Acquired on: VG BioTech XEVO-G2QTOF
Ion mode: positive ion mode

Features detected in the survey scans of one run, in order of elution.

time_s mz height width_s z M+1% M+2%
417 990.540 4.5e2 15 1 95 72
417 977.559 3.3e2 11 - - -
417 571.337 3.2e2 10 - - -
417 753.335 2.7e2 18 - - -
417 624.347 2.3e2 11 - - -
417 283.106 1.8e2 12 - - -
417 531.324 1.4e2 13 - - -
417 267.133 1.3e2 12 - - -
418 995.501 6.5e2 10 - - -
418 203.183 2.3e2 7 - - -
420 995.483 4.4e2 12 - - -
420 483.232 4.1e2 6 - - -
420 677.274 3.5e2 5 - - -
420 147.931 1.7e2 15 - - -
420 151.071 1.3e2 13 - - -
421 472.276 6.3e2 14 - - -
421 958.556 5.3e2 6 - - -
421 996.517 3.1e2 14 - - -
421 979.508 3.1e2 6 - - -
421 417.234 2.4e2 10 - - -
421 418.237 1.5e2 6 - - -
421 958.531 1.3e2 10 - - -
423 533.224 3.4e2 10 - - -
424 324.215 3.9e2 5 - - -
424 505.297 3.6e2 2 - - -
424 443.319 3.2e2 5 - - -
424 158.002 2.4e2 9 - - -
424 454.277 1.9e2 12 - - -
424 139.991 1.4e2 8 - - -
425 186.982 2.5e2 2 - - -
425 293.209 2.2e2 6 - - -
425 111.521 2.2e2 2 - - -
425 149.132 2.0e2 6 - - -
425 121.066 1.6e2 6 - - -
425 199.171 1.6e2 2 - - -
425 465.263 1.5e2 6 - - -
425 283.600 1.4e2 4 - - -
425 211.168 1.3e2 8 - - -
425 467.234 1.9e2 6 - - -
426 447.223 2.2e2 4 - - -
